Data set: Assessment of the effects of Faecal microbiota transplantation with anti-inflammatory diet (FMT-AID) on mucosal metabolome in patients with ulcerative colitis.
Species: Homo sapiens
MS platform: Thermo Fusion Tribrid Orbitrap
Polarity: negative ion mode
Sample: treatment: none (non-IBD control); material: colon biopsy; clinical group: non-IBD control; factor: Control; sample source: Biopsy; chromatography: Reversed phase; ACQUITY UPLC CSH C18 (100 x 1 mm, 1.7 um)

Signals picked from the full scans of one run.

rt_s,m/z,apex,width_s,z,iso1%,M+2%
260,201.0668,1.4e5,12,-,-,-
260,414.0436,6.0e4,31,-,-,-
260,667.0932,5.9e4,17,-,-,-
260,279.0988,5.4e4,7,-,-,-
260,197.9023,5.2e4,23,-,-,-
260,391.0163,4.5e4,62,-,-,-
260,490.1417,4.1e4,7,-,-,-
260,305.0183,4.1e4,23,-,-,-
260,360.9713,3.9e4,23,-,-,-
260,716.2269,2.8e4,26,-,-,-
260,325.8625,2.5e4,19,-,-,-
260,110.0247,2.2e4,40,-,-,-
260,158.9086,2.2e4,24,-,-,-
260,364.0267,2.0e4,21,-,-,-
260,440.0217,1.9e4,26,-,-,-
260,410.0474,1.9e4,19,-,-,-
260,432.0142,1.9e4,19,-,-,-
260,143.9139,1.8e4,17,-,-,-
260,309.8798,1.7e4,24,-,-,-
260,213.8798,1.6e4,24,-,-,-
260,425.9976,1.5e4,19,-,-,-
260,158.8930,1.5e4,26,-,-,-
260,296.9997,1.5e4,17,-,-,-
260,186.9294,1.5e4,199,-,-,-
260,89.0258,1.4e4,12,-,-,-
260,164.8953,1.4e4,45,-,-,-
260,389.0690,1.4e4,203,-,-,-
262,117.0554,1.7e5,7,-,-,-
262,486.2211,1.1e5,7,-,-,-
262,232.9445,2.4e4,192,-,-,-
262,418.0397,2.3e4,26,-,-,-
262,161.8939,1.6e4,23,-,-,-
262,232.9147,1.4e4,17,-,-,-
262,266.9889,1.2e4,10,-,-,-
264,162.8388,2.0e5,12,-,-,-
264,160.8417,2.0e5,12,-,-,-
264,135.0310,1.8e5,36,-,-,-
264,215.0326,1.7e5,9,-,-,-
264,303.0502,1.7e5,7,1,11,-
264,124.0071,1.7e5,7,-,-,-
264,146.0456,1.6e5,7,-,-,-
264,243.0621,1.4e5,7,-,-,-
264,259.0226,1.3e5,28,-,-,-
264,157.8718,1.2e5,9,-,-,-
264,179.0558,1.1e5,16,-,-,-
264,289.0678,1.0e5,7,-,-,-
264,170.8705,9.5e4,7,-,-,-
264,140.0116,9.4e4,24,-,-,-
264,172.8676,6.2e4,7,-,-,-
264,196.8945,6.2e4,24,-,-,-
264,164.8358,6.1e4,14,-,-,-
264,312.0950,6.1e4,10,-,-,-
264,136.9096,5.8e4,21,-,-,-
264,126.8808,5.8e4,10,-,-,-
264,302.1010,5.8e4,9,-,-,-
264,228.0641,5.1e4,7,-,-,-
264,302.0460,4.9e4,5,-,-,-
264,182.8964,4.8e4,7,-,-,-
264,154.9280,4.6e4,19,-,-,-
264,159.8692,4.0e4,45,-,-,-
264,193.8769,4.0e4,54,-,-,-
264,145.0616,3.1e4,10,-,-,-
264,358.0185,3.0e4,26,-,-,-
264,306.0579,2.8e4,7,-,-,-
264,289.0330,2.0e4,12,-,-,-
264,316.8746,1.8e4,50,-,-,-
264,445.9800,1.5e4,21,-,-,-
264,197.8895,1.4e4,36,-,-,-
264,308.0067,1.4e4,7,-,-,-
266,310.0019,2.3e5,10,1,11,-
266,308.9941,1.5e5,10,-,-,-
266,474.0733,9.1e4,7,-,-,-
266,299.9730,7.8e4,9,-,-,-
266,354.9997,7.6e4,10,-,-,-
266,300.0463,6.8e4,9,-,-,-
266,294.0296,6.7e4,9,-,-,-
266,428.0676,4.3e4,7,-,-,-
266,377.9896,4.2e4,9,-,-,-
266,429.0759,3.8e4,7,-,-,-
266,312.9506,3.4e4,7,-,-,-
266,431.0758,3.0e4,7,-,-,-
266,278.0520,2.8e4,9,-,-,-
266,351.0051,2.3e4,7,-,-,-
266,265.0043,2.1e4,7,-,-,-
266,298.9653,1.9e4,7,-,-,-
266,368.0340,1.8e4,7,-,-,-
267,283.0682,1.1e5,7,-,-,-
267,395.1571,3.1e4,9,-,-,-
267,422.9871,2.9e4,9,-,-,-
267,404.9821,2.6e4,9,-,-,-
267,246.9942,2.6e4,7,-,-,-
267,217.1191,1.3e4,16,-,-,-
269,156.0665,2.3e4,416,-,-,-
269,919.3050,1.4e4,10,-,-,-
271,376.1183,1.2e5,7,-,-,-
271,183.8481,1.1e5,54,-,-,-
271,185.8452,7.2e4,55,-,-,-
271,643.1171,4.5e4,10,-,-,-
271,460.1074,3.5e4,28,-,-,-
271,414.1994,1.7e4,7,-,-,-
271,173.0452,1.3e4,9,-,-,-
273,274.0931,1.5e5,7,-,-,-
273,300.1815,6.7e4,7,-,-,-
273,157.8719,5.6e4,36,-,-,-
273,601.1683,4.1e4,7,-,-,-
273,446.1417,2.8e4,10,-,-,-
273,368.1689,1.8e4,7,-,-,-
273,382.1256,1.4e4,7,-,-,-
274,506.1351,2.5e4,9,-,-,-
274,296.0999,2.5e4,12,-,-,-
274,261.0550,1.9e4,17,-,-,-
274,554.1730,1.6e4,49,-,-,-
276,418.0132,1.2e5,5,-,-,-
276,194.0670,5.0e4,420,-,-,-
276,206.8544,4.1e4,30,-,-,-
276,303.0831,1.7e4,9,-,-,-
276,208.8515,1.6e4,26,-,-,-
278,426.0690,1.4e4,10,-,-,-
280,393.1232,5.8e4,28,-,-,-
280,522.1664,2.5e4,10,-,-,-
280,504.1584,1.8e4,9,-,-,-
280,156.0299,1.2e4,33,-,-,-
281,423.2362,2.3e5,10,1,19,-
281,245.1141,8.6e4,9,-,-,-
281,287.0884,7.2e4,5,-,-,-
281,514.1378,6.5e4,7,-,-,-
281,264.0625,5.1e4,9,-,-,-
281,293.1142,3.8e4,10,-,-,-
281,120.0665,3.2e4,439,-,-,-
281,491.2237,2.6e4,7,-,-,-
281,201.1242,1.8e4,14,-,-,-
281,227.1035,1.8e4,7,-,-,-
281,170.0457,1.4e4,88,-,-,-
281,267.0961,1.4e4,7,-,-,-
281,149.0646,1.3e4,95,-,-,-
283,187.1085,1.1e5,14,-,-,-
283,440.2880,3.8e4,10,-,-,-
283,695.2026,3.7e4,10,-,-,-
283,178.8717,2.4e4,38,-,-,-
283,352.1149,2.1e4,12,-,-,-
283,143.9138,1.5e4,33,-,-,-
283,243.8203,1.4e4,21,-,-,-
283,248.9035,1.3e4,28,-,-,-
285,178.8802,1.6e5,59,-,-,-
285,246.0982,7.1e4,10,-,-,-
285,124.0071,6.2e4,7,-,-,-
285,199.8809,4.9e4,30,-,-,-
285,447.1922,2.2e4,7,-,-,-
285,132.0300,1.6e4,23,-,-,-
285,264.9345,1.5e4,19,-,-,-
286,180.8783,6.3e4,36,-,-,-
286,328.0453,3.5e4,35,-,-,-
286,301.8346,2.7e4,26,-,-,-
286,257.9138,2.4e4,194,-,-,-
286,187.9036,2.1e4,36,-,-,-
286,255.0961,1.5e4,10,-,-,-
286,237.8731,1.5e4,26,-,-,-
286,202.9155,1.4e4,28,-,-,-
286,216.8832,1.2e4,21,-,-,-
288,186.9035,1.7e5,38,-,-,-
288,278.8284,7.9e4,36,-,-,-
288,280.8254,5.3e4,40,-,-,-
288,228.8458,4.1e4,36,-,-,-
288,142.9530,4.0e4,38,-,-,-
288,218.8169,3.8e4,26,-,-,-
288,220.8141,3.3e4,31,-,-,-
288,242.8516,3.1e4,36,-,-,-
288,231.1349,2.2e4,14,-,-,-
288,241.8232,1.8e4,23,-,-,-
288,387.1887,1.6e4,7,-,-,-
288,210.8797,1.6e4,35,-,-,-
288,251.8521,1.5e4,26,-,-,-
288,303.8316,1.3e4,23,-,-,-
290,158.0820,1.4e5,10,-,-,-
290,326.1105,1.3e5,7,-,-,-
290,157.9007,1.2e5,38,-,-,-
290,279.1350,3.7e4,9,-,-,-
290,230.8429,2.9e4,35,-,-,-
290,235.1087,1.5e4,9,-,-,-
290,356.8309,1.3e4,149,-,-,-
290,214.8665,1.3e4,36,-,-,-
290,200.8508,1.3e4,31,-,-,-
292,142.9136,1.3e5,38,-,-,-
292,225.0879,9.3e4,10,-,-,-
292,176.8746,6.9e4,38,-,-,-
292,221.0931,6.1e4,10,-,-,-
292,288.8572,2.7e4,38,-,-,-
292,224.8954,1.9e4,38,-,-,-
292,222.9496,1.2e4,30,-,-,-
293,426.0228,6.0e4,165,-,-,-
293,259.1300,3.0e4,12,-,-,-
293,187.0611,2.1e4,7,-,-,-
293,426.5610,1.3e4,50,-,-,-
295,531.3154,1.3e5,9,1,31,-
295,403.1450,6.0e4,9,-,-,-
295,286.1663,2.5e4,7,-,-,-
295,251.1137,1.6e4,7,-,-,-
295,663.1305,1.4e4,10,-,-,-
297,245.1144,1.6e5,9,1,9,-
297,595.1429,1.1e5,16,1,22,-
